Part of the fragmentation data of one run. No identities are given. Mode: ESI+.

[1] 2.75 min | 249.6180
other peaks (0-15%): [145.0165]
main peaks (15-100%): [139.0502, 161.0631, 163.0288, 183.0770, 189.0418, 205.0912, 207.0547, 227.1040, 233.0688]

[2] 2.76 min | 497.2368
other peaks (0-15%): [437.2361, 497.2366]
main peaks (15-100%): [495.2408]

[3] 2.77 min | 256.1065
other peaks (0-15%): [124.0370, 142.0355, 152.0560, 161.0619, 205.0873, 218.0973]
main peaks (15-100%): [139.0496, 183.0755, 227.1074, 256.1051]

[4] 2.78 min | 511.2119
other peaks (0-15%): [251.0718, 451.2145, 509.1566]
main peaks (15-100%): [509.2201, 511.2140]

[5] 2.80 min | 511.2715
other peaks (0-15%): [193.1621, 230.0089, 269.0889, 299.0720, 329.1186, 336.0817, 451.2112, 495.2382]
main peaks (15-100%): [509.2179, 511.2720]

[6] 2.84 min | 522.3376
other peaks (0-15%): [221.1370, 265.1645, 505.3122, 522.3377]
main peaks (15-100%): [89.0595, 133.0852, 177.1111, 503.3062, 504.3089, 520.3325]

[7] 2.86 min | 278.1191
other peaks (0-15%): [138.0328, 161.0639, 177.0566, 205.0902]
main peaks (15-100%): [133.1007, 146.0415, 174.0722, 183.0772, 233.1205, 278.1191]

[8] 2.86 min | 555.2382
other peaks (0-15%): [89.0646, 95.0481, 277.0898, 553.3344]
main peaks (15-100%): [495.2404, 553.2482, 555.2429]

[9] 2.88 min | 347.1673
other peaks (0-15%): [86.0954, 149.0975, 150.0957, 162.0604, 188.0744, 192.0329, 282.0340, 319.1295, 345.2062]
main peaks (15-100%): [347.1672]

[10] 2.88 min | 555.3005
other peaks (0-15%): [403.0934, 495.2388, 496.2572]
main peaks (15-100%): [553.2480, 555.2971]

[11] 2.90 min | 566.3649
other peaks (0-15%): [221.1373, 566.3653]
main peaks (15-100%): [89.0597, 133.0853, 177.1108, 547.3330, 548.3367, 564.3593]

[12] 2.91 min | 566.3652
other peaks (0-15%): [549.3384, 566.3649]
main peaks (15-100%): [89.0597, 133.0851, 177.1114, 547.3322, 548.3356, 564.3588]

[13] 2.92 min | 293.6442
main peaks (15-100%): [145.0168, 163.0268, 174.0704, 183.0759, 189.0418, 207.0524, 233.0689, 251.0788, 271.1285, 277.0948]

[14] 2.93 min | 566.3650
other peaks (0-15%): [221.1378, 566.3616]
main peaks (15-100%): [89.0594, 133.0851, 177.1113, 547.3322, 548.3355, 564.3582]

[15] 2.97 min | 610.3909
other peaks (0-15%): [177.1115, 592.3611, 610.3888]
main peaks (15-100%): [89.0594, 133.0850, 591.3583, 608.3848]

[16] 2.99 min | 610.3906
other peaks (0-15%): [177.1114, 592.3626, 610.3914]
main peaks (15-100%): [89.0596, 133.0852, 591.3583, 608.3851]

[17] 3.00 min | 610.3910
other peaks (0-15%): [177.1109, 592.3597, 610.3904]
main peaks (15-100%): [89.0594, 133.0850, 591.3583, 608.3854]

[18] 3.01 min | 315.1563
other peaks (0-15%): [89.0588, 196.0817, 205.0896, 207.0517, 218.0944, 233.0714, 251.0805, 277.0949, 293.1494]
main peaks (15-100%): [315.1549]

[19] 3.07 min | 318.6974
other peaks (0-15%): [80.0548, 111.0733, 146.0930, 221.1366]
main peaks (15-100%): [89.0596, 102.0673, 124.0801, 133.0852, 155.0989, 177.1120]

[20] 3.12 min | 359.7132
main peaks (15-100%): [89.0595, 133.0850, 144.0763, 166.0894, 177.1118, 188.1023, 210.1156, 277.0960, 351.2012, 351.7034]

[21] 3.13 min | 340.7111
other peaks (0-15%): [80.0543, 124.0796, 146.0932, 199.1251, 221.1350]
main peaks (15-100%): [89.0596, 102.0673, 133.0852, 155.0984, 177.1112]

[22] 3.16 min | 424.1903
other peaks (0-15%): [124.0738, 162.0909, 181.1042, 208.0923, 301.1548, 344.1519, 393.2102, 422.1926]
main peaks (15-100%): [180.1007, 303.1702]

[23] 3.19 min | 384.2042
other peaks (0-15%): [89.0594, 133.0849, 144.0762, 166.0900, 177.1129, 188.1019, 232.1287, 381.6966, 382.1976]
main peaks (15-100%): [384.2047]

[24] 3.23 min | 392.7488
other peaks (0-15%): [188.1017, 243.1526, 265.1622]
main peaks (15-100%): [89.0595, 133.0853, 155.0989, 166.0892, 177.1112, 199.1264, 221.1363]

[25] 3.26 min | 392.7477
other peaks (0-15%): [80.0546, 124.0776, 199.1254, 221.1361]
main peaks (15-100%): [89.0596, 133.0842, 155.0993, 177.1113, 180.1012, 303.1693]

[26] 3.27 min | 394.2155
other peaks (0-15%): [89.0589, 124.0746, 133.0848, 166.0894, 177.1097, 181.1019, 304.1753, 394.2177]
main peaks (15-100%): [180.1010, 303.1693]

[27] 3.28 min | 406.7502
other peaks (0-15%): [80.0549, 146.0944, 221.1389]
main peaks (15-100%): [89.0596, 102.0677, 124.0803, 133.0855, 155.0992, 177.1115, 199.1249]

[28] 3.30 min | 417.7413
main peaks (15-100%): [89.0594, 124.0762, 133.0849, 144.0776, 166.0891, 177.1112, 180.1014, 188.1012, 210.1152, 303.1702]

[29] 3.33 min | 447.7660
main peaks (15-100%): [89.0597, 133.0847, 144.0769, 166.0894, 177.1112, 188.1027, 210.1140, 232.1270, 439.2513, 439.7549]

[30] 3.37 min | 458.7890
other peaks (0-15%): [232.1279]
main peaks (15-100%): [89.0590, 133.0851, 166.0903, 177.1113, 188.1025, 199.1251, 221.1378, 243.1524, 457.2350]

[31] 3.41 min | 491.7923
main peaks (15-100%): [89.0600, 133.0854, 166.0893, 177.1118, 188.1022, 210.1149, 221.1360, 232.1292, 254.1425, 483.2795]

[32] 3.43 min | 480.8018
other peaks (0-15%): [188.1020]
main peaks (15-100%): [89.0591, 133.0847, 144.0770, 166.0900, 177.1106, 199.1257, 221.1380, 243.1529, 479.2491]

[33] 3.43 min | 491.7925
main peaks (15-100%): [89.0593, 133.0853, 166.0889, 177.1118, 188.1022, 210.1144, 232.1279, 254.1442, 483.2818, 483.7829]

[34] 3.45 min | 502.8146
other peaks (0-15%): [87.0450]
main peaks (15-100%): [89.0596, 133.0850, 144.0760, 166.0880, 177.1116, 188.1034, 199.1263, 221.1373, 501.2574]

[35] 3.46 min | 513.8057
main peaks (15-100%): [89.0595, 133.0845, 144.0773, 166.0911, 177.1109, 188.1003, 210.1163, 276.1538, 505.2923, 505.7930]

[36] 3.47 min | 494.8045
other peaks (0-15%): [124.0780, 175.0946]
main peaks (15-100%): [89.0597, 102.0675, 133.0848, 155.0983, 177.1110, 199.1237, 221.1390, 243.1497]

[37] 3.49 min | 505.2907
main peaks (15-100%): [89.0593, 133.0844, 144.0766, 166.0891, 177.1118, 188.1015, 210.1175, 221.1377, 232.1280, 505.2911]

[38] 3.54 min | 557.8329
main peaks (15-100%): [89.0595, 133.0852, 177.1112, 210.1171, 232.1290, 276.1555, 546.8373, 549.3216, 549.8209, 557.8264]

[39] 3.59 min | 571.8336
other peaks (0-15%): [144.0766, 166.0901, 199.1254, 571.8352]
main peaks (15-100%): [89.0599, 133.0850, 177.1122, 188.1036, 221.1381, 232.1305]

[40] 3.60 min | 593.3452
other peaks (0-15%): [166.0882, 210.1156, 232.1308, 254.1448, 589.8175]
main peaks (15-100%): [89.0594, 133.0849, 177.1105, 188.1013, 221.1395]

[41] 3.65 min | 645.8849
main peaks (15-100%): [89.0594, 133.0841, 177.1096, 221.1365, 634.8989, 637.3732, 637.8752, 643.4031, 643.9072, 645.8856]

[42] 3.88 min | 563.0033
main peaks (15-100%): [89.0601, 102.0672, 131.0679, 133.0851, 144.0764, 166.0890, 177.1131, 210.1156, 221.1354, 254.1443]

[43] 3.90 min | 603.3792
other peaks (0-15%): [133.0844, 180.1027, 303.1791, 347.2052, 585.3453]
main peaks (15-100%): [215.1267, 216.1310, 259.1529, 567.3341, 603.3764]

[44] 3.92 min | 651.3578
other peaks (0-15%): [89.0579, 203.1217, 215.1297, 263.1496, 304.2023, 590.3009, 633.2656, 649.3003, 649.3757]
main peaks (15-100%): [651.3585]

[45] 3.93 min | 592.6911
other peaks (0-15%): [89.0598, 144.0766, 166.0906, 177.1115, 199.1242, 466.2315, 589.3000]
main peaks (15-100%): [133.0849, 343.1646, 344.1697]

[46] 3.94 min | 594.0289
main peaks (15-100%): [89.0590, 124.0812, 133.0847, 155.0994, 177.1120, 221.1384, 343.1641, 344.1697, 591.3201, 592.3181]

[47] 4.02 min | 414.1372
other peaks (0-15%): [107.0487, 146.0241, 163.0757, 188.0384, 269.1212, 290.1041, 295.0797, 296.0694]
main peaks (15-100%): [294.0791, 414.1359]

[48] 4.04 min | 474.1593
other peaks (0-15%): [95.0854, 177.1095, 291.1701, 375.2008, 385.0244]
main peaks (15-100%): [137.0593, 146.0262, 324.0893, 472.3321, 474.1564]

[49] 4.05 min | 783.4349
other peaks (0-15%): [83.0499, 133.0851, 215.1306, 219.1406, 540.2858, 779.4766, 780.4720, 780.5207, 781.3327]
main peaks (15-100%): [783.4393]

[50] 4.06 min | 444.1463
other peaks (0-15%): [188.0354, 295.0856, 430.3257]
main peaks (15-100%): [137.0594, 146.0251, 294.0771, 324.0894, 425.3076, 428.3135, 444.1455]

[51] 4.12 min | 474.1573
other peaks (0-15%): [138.0621, 146.0272, 175.0752, 179.0698, 325.0886, 326.0843, 329.1347]
main peaks (15-100%): [137.0591, 324.0869, 474.1562]

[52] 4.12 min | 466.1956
other peaks (0-15%): [210.1163, 215.1248, 285.1177, 333.1462, 343.1312, 383.2135, 392.1547, 406.1710, 449.2546]
main peaks (15-100%): [466.1969]

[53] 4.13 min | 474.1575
other peaks (0-15%): [133.0856, 296.0953, 306.0804, 325.0910, 326.0933, 345.2115]
main peaks (15-100%): [137.0590, 146.0269, 324.0888, 474.1586]

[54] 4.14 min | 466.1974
other peaks (0-15%): [121.0731, 189.1017, 215.1310, 289.2129, 319.1272, 406.1748, 407.1742, 448.1899, 451.1693]
main peaks (15-100%): [466.1965]

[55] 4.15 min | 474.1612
other peaks (0-15%): [146.0241, 166.0871, 188.0347, 193.0892, 325.0942, 349.1783]
main peaks (15-100%): [133.0846, 137.0593, 324.0907, 474.1554]

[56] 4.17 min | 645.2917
main peaks (15-100%): [199.1263, 204.0649, 229.1427, 337.1169, 450.2022, 490.1971, 522.2285, 613.2691, 615.2628, 645.2952]

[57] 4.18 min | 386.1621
other peaks (0-15%): [126.0892, 135.1157, 138.0598, 153.1269, 184.1086, 306.2018, 343.1712]
main peaks (15-100%): [137.0586, 170.1530, 386.1612]

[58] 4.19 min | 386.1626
other peaks (0-15%): [124.0768, 125.0840, 135.1099, 153.1242, 170.1500, 251.1644, 306.2034, 384.2749]
main peaks (15-100%): [137.0587, 386.1618]

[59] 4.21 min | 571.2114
main peaks (15-100%): [89.0598, 137.0595, 146.0940, 156.0468, 202.0536, 377.1131, 421.1512, 569.2375, 569.3223, 571.2141]

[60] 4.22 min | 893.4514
other peaks (0-15%): [141.0929, 275.1504, 301.1528, 343.1673, 365.1475, 490.2188, 538.9219, 889.4900]
main peaks (15-100%): [261.1261, 893.4549]

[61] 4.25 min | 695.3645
other peaks (0-15%): [133.0854, 264.1264, 301.1489, 427.1817]
main peaks (15-100%): [208.0975, 252.1226, 280.1174, 281.1153, 343.1638, 405.1995]

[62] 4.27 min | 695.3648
other peaks (0-15%): [208.0963, 281.1194, 301.1558, 343.1650, 344.1682, 377.2097, 427.1870]
main peaks (15-100%): [252.1215, 280.1171, 405.2003]

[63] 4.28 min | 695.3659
other peaks (0-15%): [208.0964, 377.2072, 387.1955, 406.2042, 591.3182]
main peaks (15-100%): [252.1217, 280.1175, 281.1212, 343.1653, 405.2027]

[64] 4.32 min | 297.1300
other peaks (0-15%): [137.1030, 162.1329, 168.0818, 237.1068, 257.2448]
main peaks (15-100%): [95.0868, 161.1359, 235.1323, 295.1461, 297.1285]

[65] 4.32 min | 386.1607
other peaks (0-15%): [123.0384, 137.0149, 144.1061, 157.9912, 170.1492, 306.1955, 368.2346, 375.1877]
main peaks (15-100%): [137.0597, 386.1608]

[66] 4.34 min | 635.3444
main peaks (15-100%): [89.0595, 133.0872, 220.0962, 222.1135, 301.1540, 303.1627, 327.1644, 345.1792, 346.1800, 367.1638]

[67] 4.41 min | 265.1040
other peaks (0-15%): [129.0709, 162.1097, 163.1232, 164.1187, 232.1223, 244.1360, 251.1342, 256.1782, 263.1562]
main peaks (15-100%): [265.1025]

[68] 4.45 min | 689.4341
other peaks (0-15%): [367.2035, 549.2698, 686.3321]
main peaks (15-100%): [89.0587, 133.0804, 143.1058, 163.0398, 187.1307, 395.2171, 689.4389]

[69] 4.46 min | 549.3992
other peaks (0-15%): [107.0822, 175.1181, 176.1268, 181.1092, 198.1098, 202.1268, 353.2176, 497.3287, 532.3641]
main peaks (15-100%): [549.4009]

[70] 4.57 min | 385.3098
other peaks (0-15%): [93.0692, 129.0867, 131.0844, 145.1006, 159.1186, 323.2743, 349.2901, 367.2951]
main peaks (15-100%): [161.1310, 385.3118]

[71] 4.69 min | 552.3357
main peaks (15-100%): [133.0875, 185.1307, 254.1972, 434.2386, 498.2798, 516.3076, 534.3301, 536.3361, 550.3314, 552.3322]

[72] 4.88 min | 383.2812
other peaks (0-15%): [172.1397, 365.2506]
main peaks (15-100%): [171.1372]

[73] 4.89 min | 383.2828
other peaks (0-15%): [365.2509]
main peaks (15-100%): [171.1374, 172.1397]

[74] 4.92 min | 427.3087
other peaks (0-15%): [172.1411, 409.2781, 410.2857]
main peaks (15-100%): [171.1373]

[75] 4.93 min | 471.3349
other peaks (0-15%): [172.1404, 454.3079]
main peaks (15-100%): [171.1372, 453.3042]

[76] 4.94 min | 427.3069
other peaks (0-15%): [172.1414, 410.2893]
main peaks (15-100%): [171.1370, 409.2838]

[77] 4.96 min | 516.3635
other peaks (0-15%): [89.0597, 133.0851, 172.1406, 498.3360]
main peaks (15-100%): [171.1370, 497.3318, 514.3580]

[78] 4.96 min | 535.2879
other peaks (0-15%): [159.1167, 171.1354, 182.0803, 261.1294, 268.1436, 532.7927, 533.1844, 533.3918]
main peaks (15-100%): [533.2922, 535.2869]

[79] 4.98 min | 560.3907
other peaks (0-15%): [89.0598, 133.0850, 172.1405, 542.3611]
main peaks (15-100%): [171.1371, 541.3578, 558.3840]

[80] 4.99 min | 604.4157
other peaks (0-15%): [89.0596, 133.0854, 172.1407, 585.3851, 586.3867]
main peaks (15-100%): [171.1372, 602.4108]

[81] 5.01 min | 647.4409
other peaks (0-15%): [89.0596, 133.0853, 172.1406, 630.4141]
main peaks (15-100%): [171.1371, 629.4098, 647.4413]

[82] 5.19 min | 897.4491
other peaks (0-15%): [236.1047, 238.1078, 239.1157, 346.1476, 587.2795]
main peaks (15-100%): [253.1324, 254.1369, 345.1443, 585.2712, 586.2794]

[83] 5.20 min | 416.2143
other peaks (0-15%): [120.0885, 135.0797]
main peaks (15-100%): [119.0848]

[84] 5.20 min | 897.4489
other peaks (0-15%): [225.1020, 239.1153, 346.1404]
main peaks (15-100%): [238.1113, 253.1324, 254.1392, 345.1434, 585.2728, 586.2752, 587.2856]

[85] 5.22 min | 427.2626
other peaks (0-15%): [285.1978, 365.2050, 408.2532, 423.1708, 425.2158, 425.3367, 427.2656]
main peaks (15-100%): [254.2474, 285.2429, 286.2482]

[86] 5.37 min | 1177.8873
other peaks (0-15%): [339.2678, 375.2885, 787.6005]
main peaks (15-100%): [357.2782, 358.2815, 785.5931, 786.5967]

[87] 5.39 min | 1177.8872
other peaks (0-15%): [339.2679, 375.2888, 787.6019]
main peaks (15-100%): [357.2785, 358.2816, 785.5938, 786.5969]

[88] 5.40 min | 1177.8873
other peaks (0-15%): [339.2681, 375.2886, 787.6016]
main peaks (15-100%): [357.2782, 358.2816, 785.5934, 786.5970]

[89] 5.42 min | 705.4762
other peaks (0-15%): [337.2523, 339.2662, 356.2677, 359.2834, 374.2765, 375.2865]
main peaks (15-100%): [355.2614, 357.2779, 358.2802, 373.2721]

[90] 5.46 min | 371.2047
other peaks (0-15%): [83.0818, 161.1912, 201.1651, 211.1471, 257.1481, 331.2753, 337.2625, 346.2066, 367.1881]
main peaks (15-100%): [371.2041]

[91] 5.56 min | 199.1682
other peaks (0-15%): [178.9998]
main peaks (15-100%): [199.1675]

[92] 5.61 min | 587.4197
other peaks (0-15%): [89.0590, 133.0852, 200.1716, 569.3913, 587.4196]
main peaks (15-100%): [199.1684]

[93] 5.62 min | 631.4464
other peaks (0-15%): [89.0600, 133.0853, 200.1717, 613.4164, 631.4459]
main peaks (15-100%): [199.1686]

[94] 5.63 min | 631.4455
other peaks (0-15%): [89.0596, 133.0851, 200.1720, 613.4161, 631.4476]
main peaks (15-100%): [199.1686]

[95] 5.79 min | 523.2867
other peaks (0-15%): [263.2007, 345.2030, 521.2749]
main peaks (15-100%): [203.1796, 343.2224, 403.2452, 405.2231, 463.2689, 465.2458, 523.2899]

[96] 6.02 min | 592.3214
other peaks (0-15%): [273.1585, 299.1384, 304.1717, 466.2346, 467.2385, 592.3188]
main peaks (15-100%): [180.1008, 301.1540, 302.1568, 303.1694]

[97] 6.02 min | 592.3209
other peaks (0-15%): [273.1587, 299.1382, 304.1727, 466.2341, 467.2364, 592.3217]
main peaks (15-100%): [180.1011, 301.1536, 302.1571, 303.1689]

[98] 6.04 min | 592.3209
other peaks (0-15%): [273.1584, 299.1379, 304.1728, 466.2333, 592.3203]
main peaks (15-100%): [180.1007, 301.1538, 302.1569, 303.1684]

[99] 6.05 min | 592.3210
other peaks (0-15%): [273.1586, 299.1379, 304.1721, 466.2316, 592.3201]
main peaks (15-100%): [180.1005, 301.1538, 302.1563, 303.1684]

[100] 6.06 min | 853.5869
other peaks (0-15%): [157.1005, 613.2887, 793.3838, 794.3846, 849.5161, 850.5610, 850.6508, 851.4680, 851.5047]
main peaks (15-100%): [853.5891]

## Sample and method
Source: Homo sapiens
Acquired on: maXis
Preparation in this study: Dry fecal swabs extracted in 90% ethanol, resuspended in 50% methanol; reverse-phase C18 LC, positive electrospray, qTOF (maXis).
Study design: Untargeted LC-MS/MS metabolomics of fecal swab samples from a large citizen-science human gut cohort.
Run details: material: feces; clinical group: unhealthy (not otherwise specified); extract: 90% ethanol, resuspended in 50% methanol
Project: AmericanGut3K dataset
